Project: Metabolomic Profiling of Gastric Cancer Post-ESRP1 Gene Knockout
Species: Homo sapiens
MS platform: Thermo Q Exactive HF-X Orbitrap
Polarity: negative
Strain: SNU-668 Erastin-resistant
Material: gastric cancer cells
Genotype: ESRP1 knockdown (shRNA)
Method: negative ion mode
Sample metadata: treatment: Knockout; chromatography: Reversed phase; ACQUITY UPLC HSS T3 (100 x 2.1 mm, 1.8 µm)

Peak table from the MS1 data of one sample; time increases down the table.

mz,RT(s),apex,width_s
297.0115,358,3.7e5,2
147.0080,358,2.9e5,2
369.0421,358,2.7e6,2
283.1008,358,1.8e6,3
139.0061,358,7.6e5,11
147.0806,358,7.1e5,2
483.0224,358,6.7e5,2
306.0593,358,6.4e5,2
207.0657,358,6.1e5,3
365.2093,358,4.8e5,5
346.9542,358,4.2e5,3
382.9917,358,4.2e5,2
371.1529,358,3.1e5,12
160.8797,359,8.9e5,15
164.9631,359,5.3e5,4
229.1441,359,4.6e5,12
415.2629,359,3.3e5,4
431.1705,359,5.7e5,3
548.0032,359,5.2e5,2
162.8303,359,4.6e5,4
186.9309,359,4.1e5,11
182.9761,360,6.6e5,13
143.8642,360,4.9e5,6
126.8800,360,4.9e5,29
353.2330,360,3.8e5,7
267.1602,360,3.2e5,4
349.2016,360,3.1e5,8
185.0812,360,9.8e5,2
182.9737,360,5.9e5,17
211.0606,360,5.3e5,2
223.8483,360,5.2e5,10
160.8331,360,5.0e5,5
161.9019,360,4.8e5,18
92.9433,360,4.6e5,13
248.0798,360,3.4e5,16
374.2445,361,1.4e6,2
361.1032,361,1.1e6,2
173.1175,361,6.7e5,6
213.9504,361,6.5e5,7
420.2499,361,5.5e5,2
363.1003,361,5.1e5,2
1019.2985,361,4.9e5,5
116.0343,361,4.5e5,31
212.9431,361,4.2e5,15
111.0077,361,4.0e5,2
325.2018,361,3.4e5,6
410.2211,361,9.6e5,3
244.1374,361,7.1e5,3
221.8512,361,4.7e5,6
163.9555,361,4.5e5,14
209.1178,361,3.5e5,4
341.1788,361,2.1e6,7
297.1163,361,1.9e6,3
161.8749,361,5.1e5,24
412.2177,361,4.2e5,2
355.1582,362,1.2e6,6
576.0343,362,1.1e6,2
162.7985,362,8.5e5,11
327.2173,362,4.6e5,9
357.1737,362,4.5e5,8
340.6831,362,3.9e5,5
306.7619,362,3.3e5,13
574.0375,362,1.0e6,3
351.2175,362,4.7e5,3
459.2019,362,4.3e5,2
376.2179,362,4.2e5,4
209.8901,363,1.6e6,7
293.1758,363,9.6e5,3
129.9748,363,7.7e5,15
402.6886,363,4.0e5,5
333.2069,363,3.8e5,4
460.6471,363,2.9e5,5
369.1735,363,1.5e6,11
162.8778,363,8.2e5,12
283.1101,363,3.3e5,3
313.1113,363,2.9e5,2
211.1333,363,2.9e5,3
206.7886,364,1.2e6,21
257.1755,364,3.2e5,4
355.1945,364,3.0e6,5
485.2372,364,1.2e6,2
191.8543,364,9.9e5,16
529.2185,364,9.8e5,2
446.2753,364,9.2e5,2
474.3004,364,7.6e5,2
585.1810,364,7.0e5,2
505.2253,364,6.0e5,2
187.1334,364,5.7e5,3
275.1353,364,3.9e5,2
227.2013,364,3.7e5,2
197.8162,364,3.5e5,5
487.2347,364,3.4e5,3
554.2403,364,3.3e5,2
94.9408,364,3.1e5,26
269.1311,365,3.1e6,4
311.1321,365,1.8e6,3
527.2216,365,1.3e6,3
410.2986,365,7.4e5,2
823.6171,365,7.0e5,2
479.2928,365,6.0e5,4
